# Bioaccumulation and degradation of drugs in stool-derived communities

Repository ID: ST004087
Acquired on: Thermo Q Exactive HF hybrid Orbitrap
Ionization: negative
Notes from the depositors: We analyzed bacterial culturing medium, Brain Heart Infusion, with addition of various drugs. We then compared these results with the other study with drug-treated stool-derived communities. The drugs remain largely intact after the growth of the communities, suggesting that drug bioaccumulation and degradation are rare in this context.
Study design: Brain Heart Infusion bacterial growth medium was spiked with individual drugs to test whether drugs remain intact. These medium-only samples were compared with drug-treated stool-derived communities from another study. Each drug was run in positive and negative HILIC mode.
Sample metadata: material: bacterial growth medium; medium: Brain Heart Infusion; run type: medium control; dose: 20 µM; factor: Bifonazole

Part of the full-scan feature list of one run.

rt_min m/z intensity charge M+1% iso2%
2.33 243.062 6.1e5 - - -
2.33 224.115 4.5e5 - - -
2.33 200.067 4.3e5 - - -
2.33 170.057 3.5e5 - - -
2.33 538.738 1.6e5 - - -
2.33 456.774 1.5e5 - - -
2.33 243.171 1.3e5 - - -
2.34 293.151 6.9e5 1 16 -
2.34 332.165 5.5e5 1 13 -
2.34 429.218 4.4e5 1 24 -
2.34 196.947 2.6e5 - - -
2.34 468.148 2.5e5 - - -
2.34 389.194 2.5e5 - - -
2.34 288.851 2.1e5 - - -
2.34 141.066 1.6e5 - - -
2.34 318.158 1.1e6 - - -
2.34 311.102 9.9e5 1 12 11
2.34 310.151 7.6e5 - - -
2.34 333.178 4.6e5 - - -
2.34 364.163 3.6e5 - - -
2.34 498.203 1.5e5 - - -
2.35 287.172 4.2e5 - - -
2.35 237.099 3.0e5 - - -
2.35 395.063 2.2e5 - - -
2.36 344.219 1.5e6 1 18 -
2.36 190.928 7.2e5 - - -
2.36 560.276 6.2e5 - - -
2.36 357.214 5.5e5 1 19 -
2.36 185.045 4.0e5 - - -
2.36 228.137 2.0e5 - - -
2.36 132.867 1.9e5 - - -
2.36 232.119 1.7e5 - - -
2.36 147.066 1.5e5 - - -
2.36 323.149 1.4e5 - - -
2.36 586.336 1.4e5 - - -
2.37 360.131 5.7e5 - - -
2.37 364.188 5.3e5 1 19 -
2.37 210.124 3.4e5 - - -
2.37 362.176 3.2e5 - - -
2.37 194.012 3.0e5 - - -
2.37 94.994 2.0e5 - - -
2.37 263.117 1.9e5 - - -
2.37 279.099 1.7e5 - - -
2.37 455.288 1.7e5 - - -
2.37 528.341 1.6e5 - - -
2.37 346.162 1.6e5 - - -
2.37 359.979 1.5e5 - - -
2.37 134.053 1.4e5 - - -
2.37 629.331 1.4e5 - - -
2.37 612.336 1.3e5 - - -
2.37 456.181 1.3e5 - - -
2.37 218.103 1.3e5 - - -
2.37 265.989 1.2e6 - - -
2.37 527.247 1.2e6 1 22 -
2.37 266.088 8.8e5 - - -
2.37 256.059 8.8e5 - - -
2.37 71.013 7.5e5 - - -
2.37 361.107 7.2e5 1 16 -
2.37 143.034 6.8e5 - - -
2.37 254.067 6.4e5 1 15 -
2.37 210.088 5.7e5 - - -
2.37 336.170 5.4e5 - - -
2.37 448.230 5.0e5 - - -
2.37 480.257 5.0e5 1 26 -
2.37 201.088 5.0e5 - - -
2.37 377.193 4.9e5 - - -
2.37 348.160 4.7e5 - - -
2.37 267.986 4.3e5 - - -
2.37 401.241 4.2e5 - - -
2.37 275.089 3.9e5 - - -
2.37 406.105 3.7e5 - - -
2.37 172.061 3.5e5 - - -
2.37 491.194 3.5e5 - - -
2.37 128.071 3.4e5 - - -
2.37 360.099 3.1e5 - - -
2.37 284.071 3.0e5 - - -
2.37 272.125 2.9e5 - - -
2.37 334.177 2.9e5 - - -
2.37 274.022 2.7e5 - - -
2.37 258.056 2.7e5 - - -
2.37 356.138 2.5e5 - - -
2.37 242.052 2.5e5 - - -
2.37 180.899 2.4e5 - - -
2.37 399.189 2.3e5 - - -
2.37 289.141 2.2e5 - - -
2.37 385.246 2.2e5 - - -
2.37 352.165 2.1e5 - - -
2.37 389.183 2.1e5 - - -
2.37 338.167 2.0e5 - - -
2.37 286.141 2.0e5 - - -
2.37 492.257 1.9e5 - - -
2.37 85.029 1.8e5 - - -
2.37 240.098 1.8e5 - - -
2.37 454.267 1.7e5 - - -
2.37 162.838 1.6e5 - - -
2.37 461.241 1.6e5 - - -
2.37 160.841 1.6e5 - - -
2.37 94.980 1.5e5 - - -
2.37 687.420 1.5e5 - - -
2.37 415.256 1.4e5 - - -
2.37 424.122 1.3e5 - - -
2.38 284.125 1.5e6 1 14 -
2.38 296.099 9.1e5 - - -
2.38 545.283 6.6e5 1 26 -
2.38 189.040 5.1e5 - - -
2.38 366.046 4.4e5 - - -
2.38 87.008 4.0e5 - - -
2.38 350.172 4.0e5 1 32 -
2.38 220.082 3.6e5 - - -
2.38 395.167 3.3e5 - - -
2.38 354.126 3.0e5 - - -
2.38 537.305 2.9e5 - - -
2.38 371.230 2.8e5 - - -
2.38 501.304 2.6e5 - - -
2.38 149.045 2.4e5 - - -
2.38 311.108 2.3e5 - - -
2.38 615.315 1.8e5 - - -
2.38 174.077 1.7e5 - - -
2.38 235.072 1.7e5 - - -
2.38 317.021 1.6e5 - - -
2.38 440.252 1.4e5 - - -
2.38 243.146 1.4e5 - - -
2.38 134.864 1.3e5 - - -
2.39 174.040 1.2e6 - - -
2.39 551.284 9.0e5 1 24 -
2.39 279.135 8.1e5 1 18 -
2.39 356.183 6.2e5 1 11 -
2.39 364.128 5.5e5 - - -
2.39 201.124 3.8e5 - - -
2.39 283.069 3.5e5 - - -
2.39 387.150 3.5e5 1 18 -
2.39 313.114 3.1e5 - - -
2.39 324.193 2.9e5 - - -
2.39 453.236 2.8e5 - - -
2.39 427.256 2.7e5 - - -
2.39 231.098 2.0e5 - - -
2.39 459.199 1.9e5 - - -
2.39 264.055 1.9e5 - - -
2.39 334.076 1.6e5 - - -
2.39 159.029 1.5e5 - - -
2.39 429.272 1.4e5 - - -
2.39 366.125 1.3e5 - - -
2.39 120.037 1.5e6 - - -
2.39 188.056 9.1e5 1 9 -
2.39 393.200 6.9e5 1 24 -
2.39 202.072 5.1e5 - - -
2.39 241.094 5.0e5 - - -
2.39 399.164 5.0e5 - - -
2.39 819.427 4.2e5 1 43 -
2.39 273.088 4.1e5 - - -
2.39 367.154 3.4e5 - - -
2.39 298.177 2.3e5 - - -
2.39 246.088 1.5e5 - - -
2.39 452.215 1.3e5 - - -
2.40 534.297 3.4e5 - - -
2.40 137.986 2.4e5 - - -
2.40 119.030 2.2e5 - - -
2.40 514.325 1.9e5 - - -
2.40 525.305 1.8e5 - - -
2.40 420.235 1.7e5 - - -
2.40 634.329 1.5e5 - - -
2.41 400.170 1.5e6 1 16 -
2.41 226.131 6.6e5 - - -
2.41 146.938 4.5e5 - - -
2.41 253.119 1.5e5 - - -
2.41 272.137 1.3e5 - - -
2.42 573.362 1.1e6 1 32 -
2.42 502.325 8.6e5 1 23 -
2.42 431.288 3.5e5 - - -
2.42 157.061 3.4e5 - - -
2.42 417.199 3.4e5 - - -
2.42 335.183 3.3e5 - - -
2.42 329.133 1.9e5 - - -
2.42 337.126 1.8e5 - - -
2.42 71.544 1.3e5 - - -
2.42 71.545 1.3e5 - - -
2.42 310.078 8.8e5 - - -
2.42 728.346 8.0e5 1 48 -
2.42 219.044 7.3e5 - - -
2.42 633.326 5.3e5 - - -
2.42 447.246 2.8e5 - - -
2.42 374.087 1.8e5 - - -
2.42 251.117 1.7e5 - - -
2.42 100.003 1.6e5 - - -
2.42 369.214 1.5e5 - - -
2.43 387.225 1.1e6 1 22 -
2.43 146.045 9.5e5 - - -
2.43 241.083 4.6e5 - - -
2.43 370.136 3.1e5 - - -
2.43 349.173 2.8e5 - - -
2.43 232.082 2.5e5 - - -
2.43 74.024 2.3e5 - - -
2.43 126.055 2.2e5 - - -
2.43 368.120 2.2e5 - - -
2.43 399.108 2.2e5 - - -
2.43 330.167 2.1e5 - - -
2.43 326.109 2.0e5 - - -
2.43 413.241 1.5e5 - - -
2.43 260.078 1.3e5 - - -
2.44 448.230 8.5e5 1 21 -
